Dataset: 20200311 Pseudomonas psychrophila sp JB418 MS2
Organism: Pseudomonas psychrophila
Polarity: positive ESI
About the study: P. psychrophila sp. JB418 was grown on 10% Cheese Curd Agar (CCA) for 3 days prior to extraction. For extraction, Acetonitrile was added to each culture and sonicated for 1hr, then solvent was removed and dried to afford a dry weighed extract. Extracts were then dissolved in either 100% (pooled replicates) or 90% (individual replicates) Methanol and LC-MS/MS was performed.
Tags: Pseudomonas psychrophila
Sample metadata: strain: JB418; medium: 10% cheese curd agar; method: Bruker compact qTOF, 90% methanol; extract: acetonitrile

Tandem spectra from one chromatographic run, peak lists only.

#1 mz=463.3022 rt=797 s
148.9408 : 5
156.0797 : 8
157.0054 : 6
162.9596 : 6
170.0156 : 6
172.1138 : 29
185.9787 : 7
191.9995 : 6
199.0898 : 6
205.0061 : 29
214.9991 : 16
219.0254 : 27
220.0334 : 6
229.0355 : 26
247.0493 : 10
263.0377 : 7
281.0397 : 26
313.1247 : 7
337.1587 : 8
345.0943 : 6
461.3042 : 73
463.3026 : 100

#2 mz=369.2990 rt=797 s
158.0980 : 32
249.2826 : 18
324.3331 : 100
325.3309 : 37
369.2945 : 57

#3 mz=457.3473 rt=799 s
149.0872 : 1
160.1092 : 1
172.1198 : 1
183.0966 : 1
188.2018 : 1
201.0737 : 1
201.9808 : 1
224.1417 : 1
227.2097 : 2
228.2195 : 2
240.1380 : 1
308.2966 : 1
313.1734 : 1
329.1212 : 2
339.3303 : 1
413.3860 : 1
442.2398 : 1
455.3355 : 4
457.3465 : 100

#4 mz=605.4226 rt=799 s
159.0159 : 3
384.0054 : 3
521.2682 : 4
603.4011 : 4
603.4672 : 4
605.4167 : 100

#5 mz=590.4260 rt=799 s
145.9648 : 12
172.1149 : 32
174.1280 : 10
231.0591 : 12
384.0135 : 43
385.0242 : 17
386.0152 : 24
468.1133 : 21
468.1832 : 10
469.1060 : 12
469.1367 : 18
505.4565 : 10
588.3879 : 18
588.4401 : 16
590.4260 : 100

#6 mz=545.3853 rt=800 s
368.0614 : 46
415.2652 : 62
543.3605 : 53
543.4094 : 100
543.5054 : 85

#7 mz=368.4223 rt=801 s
198.1307 : 2
200.2043 : 2
212.2513 : 2
324.3238 : 22
325.3232 : 2
354.0085 : 2
368.4229 : 100

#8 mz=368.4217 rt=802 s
145.0210 : 2
171.1078 : 3
284.2937 : 3
297.1554 : 3
324.3243 : 14
325.3238 : 5
325.3737 : 3
368.4242 : 100

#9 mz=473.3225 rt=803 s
172.1161 : 100
173.1189 : 20
174.1104 : 5
270.0186 : 2
286.0413 : 3
300.0486 : 2
471.1103 : 3
471.3607 : 5
471.4059 : 3

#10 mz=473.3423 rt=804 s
172.1163 : 43
173.1227 : 5
174.1104 : 2
175.1248 : 1
204.0845 : 1
286.0344 : 1
286.0577 : 1
288.0343 : 2
471.0838 : 2
471.1180 : 1
471.3698 : 3
473.3424 : 100

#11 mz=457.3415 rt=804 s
178.9986 : 61
189.1297 : 61
220.9978 : 69
251.2634 : 67
257.0979 : 37
272.9395 : 78
283.2821 : 50
313.1579 : 41
347.1935 : 41
389.3051 : 69
395.3149 : 52
411.2689 : 100
412.2898 : 50
439.2939 : 70
455.3853 : 72

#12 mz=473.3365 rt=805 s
172.1158 : 100
172.1500 : 5
173.1199 : 12
174.1194 : 8
210.0681 : 4
251.0606 : 2
256.0038 : 3
268.0443 : 2
270.0434 : 2
288.0383 : 3
293.1432 : 2
328.3235 : 2
471.1089 : 3
471.3455 : 6
471.3824 : 5

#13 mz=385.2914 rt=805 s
146.9662 : 2
150.1038 : 4
151.9907 : 3
166.9662 : 2
167.0258 : 2
169.1878 : 4
172.1198 : 7
178.9508 : 3
180.9360 : 9
201.9383 : 4
202.9482 : 3
204.0185 : 2
215.9685 : 4
232.0386 : 4
233.0154 : 2
248.0434 : 4
259.0566 : 3
277.0230 : 5
288.2603 : 3
331.2357 : 2
344.2613 : 2
385.2928 : 100

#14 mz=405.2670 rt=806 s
144.9752 : 14
155.0695 : 14
164.0995 : 11
171.0648 : 19
181.0862 : 30
193.0932 : 10
196.1081 : 46
199.0976 : 11
207.1741 : 12
210.0847 : 18
211.1329 : 9
221.1014 : 10
228.1678 : 19
281.1669 : 10
292.1562 : 15
293.1288 : 100
294.1344 : 15
313.2132 : 12
332.2012 : 16
357.2447 : 9
386.3210 : 24
402.3135 : 13

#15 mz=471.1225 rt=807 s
172.1165 : 100
173.1196 : 13
174.1128 : 5
204.0979 : 2
207.0027 : 3
268.0214 : 3
286.0352 : 5
469.3792 : 11

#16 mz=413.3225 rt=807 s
172.1106 : 3
174.1786 : 4
205.1991 : 4
206.9825 : 4
210.9548 : 3
227.1624 : 5
230.1058 : 3
283.2625 : 4
312.3088 : 4
320.3451 : 3
357.2843 : 3
413.3223 : 100

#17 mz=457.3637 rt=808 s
146.1267 : 51
236.0748 : 50
283.2557 : 59
331.1168 : 62
363.0269 : 44
368.1953 : 51
371.1386 : 44
383.1960 : 44
383.2863 : 100
412.2512 : 41
414.2673 : 49
438.2433 : 50
455.3385 : 89
455.3753 : 65

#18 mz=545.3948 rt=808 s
249.1728 : 2
318.2343 : 4
329.2175 : 2
457.3429 : 2
509.4462 : 2
516.4149 : 2
529.3762 : 3
543.3774 : 5
543.4379 : 4
545.4005 : 100

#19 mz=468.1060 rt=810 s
162.9584 : 3
172.1161 : 100
173.1175 : 3
205.0059 : 12
207.0042 : 6
215.0019 : 10
216.9989 : 6
219.0201 : 7
221.0167 : 5
229.0143 : 4
229.0437 : 5
231.0109 : 4
231.0471 : 3
233.0370 : 3
234.0270 : 3
247.0505 : 4
263.0231 : 4
281.0379 : 4
283.0262 : 3
466.1075 : 12
466.1538 : 5
468.1062 : 7

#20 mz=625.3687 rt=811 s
287.1598 : 45
623.3104 : 88
623.4208 : 100
623.7379 : 91

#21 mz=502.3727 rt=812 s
172.1172 : 11
172.1695 : 4
174.1109 : 6
174.1317 : 8
210.1355 : 4
382.0041 : 8
486.3570 : 5
500.4222 : 5
502.3788 : 100

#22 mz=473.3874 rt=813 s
148.0285 : 2
172.1157 : 100
173.1190 : 15
174.1121 : 4
236.0688 : 3
286.0312 : 4
288.0437 : 3
471.1042 : 4
471.3148 : 3
471.3589 : 7

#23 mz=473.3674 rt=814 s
172.1151 : 100
173.1224 : 10
174.1118 : 5
268.0182 : 3
270.0178 : 2
286.0401 : 3
288.0403 : 3
471.1055 : 3
471.3125 : 2
471.3716 : 8

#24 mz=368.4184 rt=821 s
158.0920 : 3
220.1578 : 2
267.2526 : 2
324.3335 : 17
324.3967 : 3
325.3310 : 7
365.1888 : 3
366.4007 : 3
368.4225 : 100

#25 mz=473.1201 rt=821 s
172.1161 : 100
173.1189 : 8
174.1136 : 6
268.0245 : 2
286.0393 : 3
287.0341 : 2
288.0310 : 3
471.1157 : 4
471.3299 : 3
471.3625 : 8
473.1218 : 3

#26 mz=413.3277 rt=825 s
156.9836 : 4
172.1111 : 3
199.1745 : 3
232.0848 : 3
239.1560 : 3
256.2526 : 3
269.1026 : 3
297.2854 : 3
312.3082 : 4
330.1281 : 3
335.1432 : 3
356.2079 : 3
413.3237 : 100

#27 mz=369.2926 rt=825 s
156.0742 : 7
165.1279 : 8
177.0848 : 9
182.1914 : 10
193.0307 : 9
197.2216 : 8
230.2729 : 10
324.3230 : 100
325.3316 : 17

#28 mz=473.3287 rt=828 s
151.9266 : 3
172.1170 : 100
173.1190 : 16
174.1140 : 8
176.1293 : 2
234.1235 : 2
288.0331 : 4
301.2148 : 3
302.2870 : 3
343.2416 : 2
467.9427 : 2
471.1064 : 4
471.3080 : 5
471.3678 : 11

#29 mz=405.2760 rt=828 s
155.0670 : 32
171.0609 : 37
178.0725 : 43
180.0816 : 25
181.0847 : 40
187.0694 : 32
196.1118 : 100
206.1227 : 22
208.1082 : 23
229.1005 : 28
284.2760 : 25
292.1337 : 34
293.1348 : 88
294.1402 : 32
332.2210 : 21
336.2541 : 37
403.2407 : 32

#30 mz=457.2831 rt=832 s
187.0000 : 29
232.0891 : 40
246.1740 : 22
257.2798 : 30
267.1475 : 24
283.2643 : 26
299.7877 : 26
319.2371 : 25
320.2569 : 38
323.1808 : 28
343.0751 : 32
347.1005 : 23
399.2174 : 24
399.3152 : 22
455.3349 : 100

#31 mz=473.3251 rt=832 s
172.1155 : 100
172.1573 : 4
173.1189 : 19
174.1125 : 6
286.0303 : 4
287.0424 : 2
288.0298 : 3
300.0467 : 4
302.0509 : 2
302.2399 : 2
471.1010 : 3
471.3553 : 12

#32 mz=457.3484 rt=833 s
165.0928 : 2
173.0486 : 1
182.0923 : 1
200.1979 : 1
204.0803 : 1
217.1204 : 3
221.0055 : 3
231.0820 : 1
232.0284 : 1
240.1394 : 1
243.0845 : 1
283.2550 : 1
320.2594 : 2
321.2556 : 1
371.8698 : 1
413.3339 : 1
422.3076 : 2
455.2003 : 2
455.3429 : 4
455.4084 : 2
455.4384 : 1
457.3512 : 100

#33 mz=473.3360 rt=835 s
172.1159 : 37
173.1203 : 6
174.1149 : 2
286.0363 : 1
288.0284 : 1
352.0922 : 1
471.0891 : 2
471.3546 : 3
471.3917 : 2
473.3430 : 100

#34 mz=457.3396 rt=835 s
209.1075 : 1
313.1501 : 2
313.1917 : 1
320.2529 : 2
321.2697 : 1
369.2528 : 1
439.2364 : 1
450.2061 : 1
455.2051 : 1
455.3428 : 3
457.3459 : 100

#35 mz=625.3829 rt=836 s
182.1525 : 51
226.9475 : 50
440.1800 : 57
560.3792 : 56
604.9075 : 62
623.3218 : 71
623.3773 : 100

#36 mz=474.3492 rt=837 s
172.1169 : 60
173.1176 : 15
173.1591 : 2
174.1157 : 6
286.0426 : 4
288.0348 : 3
409.2560 : 2
472.1457 : 3
472.3924 : 3
474.3465 : 100

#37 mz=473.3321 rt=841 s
149.0249 : 3
172.1156 : 100
173.1189 : 15
174.1085 : 11
231.1093 : 3
284.0319 : 3
286.0300 : 5
288.0287 : 7
299.0476 : 4
300.0293 : 5
301.0673 : 4
316.1584 : 4
317.0414 : 3
332.1444 : 4
336.2506 : 4
339.2325 : 5
367.1469 : 3
464.8216 : 4
470.4000 : 3
471.1194 : 6
471.3402 : 6
471.3761 : 10

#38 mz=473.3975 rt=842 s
172.1161 : 100
173.1190 : 16
174.1122 : 5
270.0223 : 2
286.0350 : 3
287.0365 : 3
288.0406 : 3
471.1015 : 3
471.3340 : 4
471.3679 : 8

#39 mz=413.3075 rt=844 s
151.9626 : 80
156.0018 : 66
172.1159 : 100
176.0130 : 80
317.1339 : 82
325.2331 : 72
368.2578 : 66
375.2602 : 83

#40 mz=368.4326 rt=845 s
158.0998 : 15
172.1115 : 8
267.2603 : 10
324.3226 : 100
325.3253 : 34

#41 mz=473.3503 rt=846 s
172.1163 : 31
173.1168 : 4
174.1130 : 1
174.1242 : 1
175.1194 : 1
191.1137 : 1
217.0156 : 1
270.0224 : 1
317.1754 : 1
419.7643 : 1
459.5378 : 1
471.3284 : 2
471.3716 : 3
473.3438 : 100

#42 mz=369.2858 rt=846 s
157.0100 : 4
213.1435 : 6
223.0946 : 4
324.3215 : 100
325.3257 : 15

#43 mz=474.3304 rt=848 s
172.1162 : 100
173.1204 : 22
174.1080 : 9
255.8197 : 3
288.0318 : 7
296.0343 : 4
302.0526 : 4
336.2500 : 4
409.0108 : 4
472.0819 : 3
472.3292 : 4
472.3808 : 3

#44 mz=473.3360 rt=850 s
172.1161 : 25
173.1205 : 4
174.1248 : 2
218.0770 : 1
268.0293 : 1
286.0381 : 1
288.0331 : 1
296.0383 : 1
471.1090 : 1
471.3084 : 1
471.3500 : 2
471.3787 : 1
473.3416 : 100

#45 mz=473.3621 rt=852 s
172.1157 : 100
173.1212 : 14
174.1112 : 6
196.0990 : 2
270.0138 : 2
288.0304 : 4
396.6504 : 2
471.0988 : 3
471.2273 : 2
471.3134 : 4
471.3700 : 11

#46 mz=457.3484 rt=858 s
166.0983 : 1
167.1089 : 1
175.0320 : 1
200.1947 : 1
257.2676 : 1
313.1630 : 2
314.1332 : 1
316.1336 : 1
320.2526 : 2
322.8195 : 1
345.0985 : 1
369.2242 : 1
413.2065 : 2
455.2259 : 1
455.2477 : 1
455.3153 : 2
455.3447 : 2
457.3473 : 100

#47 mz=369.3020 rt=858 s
150.0205 : 4
154.0723 : 5
158.0983 : 4
169.1921 : 4
212.1537 : 4
280.0642 : 4
283.2629 : 5
324.3229 : 100
325.3328 : 13
339.3403 : 4
369.2993 : 19

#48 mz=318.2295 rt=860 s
316.2263 : 100

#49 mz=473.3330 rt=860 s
161.1999 : 3
172.1151 : 100
173.1257 : 15
174.1132 : 10
176.0722 : 3
210.0852 : 3
219.0076 : 3
245.0956 : 3
270.0201 : 4
286.0333 : 5
286.0566 : 3
288.0395 : 6
332.2797 : 4
337.2442 : 3
415.2025 : 3
429.2646 : 3
429.3083 : 3
435.8044 : 4
471.0873 : 3
471.3234 : 7
471.3661 : 8
471.4134 : 8

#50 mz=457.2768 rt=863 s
194.1474 : 6
196.0928 : 4
217.0790 : 7
217.1175 : 5
219.1080 : 5
275.1198 : 8
285.3054 : 6
320.2554 : 9
350.2383 : 5
374.1617 : 4
415.3285 : 5
455.3239 : 10
457.2776 : 100

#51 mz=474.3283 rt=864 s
167.1012 : 3
172.1158 : 100
173.1172 : 12
174.1123 : 6
210.0720 : 5
472.3791 : 6
472.4227 : 3

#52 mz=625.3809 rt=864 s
199.0924 : 81
226.9683 : 71
252.1288 : 67
274.1594 : 71
318.2440 : 100
623.4117 : 87

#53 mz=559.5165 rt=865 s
158.9622 : 7
172.1145 : 6
172.8716 : 6
201.9466 : 7
232.1069 : 7
264.1556 : 8
277.0146 : 7
395.2257 : 6
489.8337 : 7
557.4373 : 24
559.5171 : 100

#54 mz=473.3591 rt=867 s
172.1172 : 100
173.1183 : 19
174.1172 : 9
255.2580 : 3
471.0987 : 8
471.3592 : 13

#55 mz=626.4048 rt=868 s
172.1137 : 5
226.9545 : 6
318.2314 : 5
606.4507 : 5
624.4764 : 8
626.3961 : 100

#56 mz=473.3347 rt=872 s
149.0221 : 3
166.9574 : 3
172.1170 : 100
173.1229 : 8
174.1119 : 3
196.0975 : 3
215.1453 : 3
218.1713 : 3
268.0309 : 3
286.0275 : 3
288.0457 : 6
291.1234 : 4
351.0652 : 3
386.9492 : 5
389.7616 : 3
390.2119 : 3
415.1752 : 3
454.2535 : 4
471.3275 : 5
471.3554 : 5
471.4044 : 7
471.4605 : 4

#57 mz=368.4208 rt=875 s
163.0005 : 4
165.0237 : 3
170.1160 : 3
194.1892 : 3
197.1344 : 4
202.0803 : 3
205.1560 : 3
232.1948 : 3
260.7191 : 3
267.2662 : 3
280.3454 : 3
281.2404 : 3
283.2605 : 5
284.1454 : 3
297.1414 : 3
324.3252 : 84
325.3238 : 19
326.3220 : 3
368.4221 : 100

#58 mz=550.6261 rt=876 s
168.1598 : 2
176.8721 : 2
180.1802 : 3
208.9550 : 2
209.0535 : 3
216.9238 : 2
218.9310 : 2
236.9682 : 2
296.3295 : 4
298.3271 : 2
309.2932 : 3
311.2879 : 2
339.1346 : 2
343.9246 : 2
349.1688 : 2
379.1855 : 2
466.0961 : 2
468.1040 : 2
481.2861 : 2
485.2322 : 3
548.6359 : 2
550.6282 : 100

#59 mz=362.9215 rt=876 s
158.9666 : 100
159.8319 : 7
159.9655 : 4
186.1334 : 6
201.1063 : 7
222.2353 : 8
226.9496 : 20
227.0060 : 8
247.1416 : 4
268.3101 : 3
287.2027 : 5
296.2566 : 6
297.2650 : 6
305.1465 : 10
318.0125 : 6
321.1764 : 5
322.1363 : 6
331.1769 : 4
345.1462 : 4
346.2772 : 5
361.1108 : 4
361.3011 : 4

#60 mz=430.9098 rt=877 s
152.9984 : 4
158.9644 : 100
159.0163 : 4
160.9776 : 3
203.0540 : 4
220.0104 : 6
226.9501 : 20
226.9735 : 21
227.9526 : 6
228.9361 : 4
294.9385 : 3
297.2752 : 5
309.2736 : 4
311.2892 : 56
312.2962 : 16
312.3365 : 3
313.3154 : 4
346.1550 : 4
346.1818 : 3
365.1003 : 3
429.2385 : 3
429.3192 : 60

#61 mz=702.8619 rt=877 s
158.9639 : 22
178.1060 : 6
184.0711 : 100
184.1288 : 6
215.1040 : 7
216.9215 : 7
220.9501 : 7
226.9529 : 84
236.9156 : 8
242.9228 : 8
288.9284 : 11
296.1678 : 6
354.9662 : 7
362.9194 : 7
384.2115 : 6
430.1589 : 6
430.7654 : 7
455.7793 : 6
628.3752 : 6
633.5061 : 10
634.5143 : 7
676.8931 : 6

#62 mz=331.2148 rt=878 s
158.0983 : 27
172.8634 : 51
186.8727 : 35
190.8726 : 84
200.8690 : 36
201.8656 : 30
202.8803 : 17
203.8783 : 18
204.8824 : 68
206.8721 : 20
208.8790 : 60
216.8774 : 20
218.8841 : 20
222.8959 : 26
226.8939 : 17
228.8713 : 20
240.9061 : 23
246.8648 : 18
299.1527 : 21
301.1690 : 33
316.1999 : 18
331.2175 : 100

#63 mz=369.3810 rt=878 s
150.8951 : 5
151.1503 : 5
158.8818 : 5
158.9924 : 6
173.8758 : 4
184.8634 : 5
187.9019 : 5
210.0936 : 4
210.8996 : 6
212.9072 : 5
213.8655 : 6
217.8788 : 6
218.9086 : 4
226.0850 : 5
274.0087 : 5
283.2657 : 5
309.3264 : 5
319.8455 : 5
324.3242 : 100
325.3364 : 18
330.8049 : 7
332.8238 : 5
